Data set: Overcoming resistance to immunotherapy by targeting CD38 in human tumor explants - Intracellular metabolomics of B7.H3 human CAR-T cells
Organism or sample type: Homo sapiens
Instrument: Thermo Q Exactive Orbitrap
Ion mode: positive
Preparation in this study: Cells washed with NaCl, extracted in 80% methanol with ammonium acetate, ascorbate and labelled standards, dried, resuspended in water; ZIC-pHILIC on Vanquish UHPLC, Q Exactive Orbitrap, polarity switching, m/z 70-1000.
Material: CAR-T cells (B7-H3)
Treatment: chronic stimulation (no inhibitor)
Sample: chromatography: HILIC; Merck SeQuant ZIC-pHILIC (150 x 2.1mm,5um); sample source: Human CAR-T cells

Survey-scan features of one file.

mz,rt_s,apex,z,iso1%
212.104,520,4.2e5,-,-
432.079,520,4.2e5,-,-
324.110,520,3.5e5,-,-
231.050,520,3.2e5,-,-
431.083,520,2.6e5,-,-
259.044,520,2.3e5,-,-
273.072,520,2.3e5,-,-
243.061,521,4.7e5,-,-
227.055,521,4.3e5,-,-
226.071,521,3.7e5,-,-
287.088,521,3.6e5,-,-
210.061,521,3.0e5,-,-
262.092,521,2.6e5,-,-
241.018,521,2.4e5,-,-
324.093,521,2.4e5,-,-
246.145,521,2.3e5,-,-
148.061,522,1.4e6,-,-
328.105,522,1.3e6,-,-
189.037,522,8.8e5,-,-
282.119,522,7.4e5,-,-
297.098,522,7.2e5,-,-
341.124,522,6.7e5,-,-
190.071,522,5.5e5,-,-
218.066,522,5.5e5,-,-
128.034,522,5.4e5,-,-
246.109,522,5.3e5,-,-
410.083,522,5.2e5,-,-
403.146,522,5.1e5,-,-
357.141,522,5.1e5,-,-
430.063,522,5.1e5,-,-
286.039,522,4.1e5,-,-
372.131,522,4.0e5,-,-
261.072,522,4.0e5,-,-
276.091,522,3.9e5,-,-
292.114,522,3.9e5,-,-
285.072,522,3.7e5,-,-
294.082,522,3.7e5,-,-
208.082,522,3.4e5,-,-
276.072,522,3.4e5,-,-
338.099,522,3.3e5,-,-
243.050,522,3.1e5,-,-
166.084,522,3.1e5,-,-
303.050,522,3.0e5,-,-
347.076,522,2.8e5,-,-
429.067,522,2.6e5,-,-
327.109,522,2.6e5,-,-
293.011,522,2.4e5,-,-
266.087,522,2.4e5,-,-
212.106,522,2.4e5,-,-
212.056,522,2.2e5,-,-
326.089,523,1.7e6,1,10
143.045,523,1.5e6,-,-
201.087,523,1.4e6,-,-
147.077,523,9.2e5,-,-
146.045,523,7.4e5,-,-
215.067,523,6.9e5,-,-
322.077,523,6.8e5,-,-
232.044,523,5.2e5,-,-
338.342,523,4.6e5,-,-
325.093,523,4.3e5,-,-
112.040,523,4.3e5,-,-
264.108,523,4.2e5,-,-
305.098,523,3.8e5,-,-
302.099,523,3.7e5,-,-
118.050,523,3.7e5,-,-
246.061,523,3.6e5,-,-
201.040,523,3.5e5,-,-
260.077,523,3.1e5,-,-
149.045,523,2.9e5,-,-
341.060,523,2.8e5,-,-
720.020,523,2.3e5,-,-
238.083,523,2.3e5,-,-
274.056,523,2.2e5,-,-
203.053,524,2.1e6,-,-
354.084,524,1.1e6,-,-
187.069,524,8.4e5,-,-
109.076,524,6.5e5,-,-
188.056,524,5.4e5,-,-
332.146,524,5.1e5,-,-
85.029,524,3.9e5,-,-
145.050,524,3.7e5,-,-
356.100,524,3.7e5,-,-
331.045,524,2.8e5,-,-
298.113,524,2.7e5,-,-
294.119,524,2.4e5,-,-
198.098,526,2.1e6,-,-
191.067,526,1.2e6,-,-
263.087,526,9.2e5,-,-
370.115,526,7.0e5,-,-
164.056,526,4.8e5,-,-
84.045,526,4.1e5,-,-
140.034,526,2.9e5,-,-
237.108,527,8.1e5,-,-
364.017,527,5.6e5,-,-
306.082,527,5.2e5,-,-
238.092,527,4.3e5,-,-
304.067,527,2.9e5,-,-
147.040,527,2.8e5,-,-
353.100,527,2.4e5,-,-
380.049,527,2.3e5,-,-
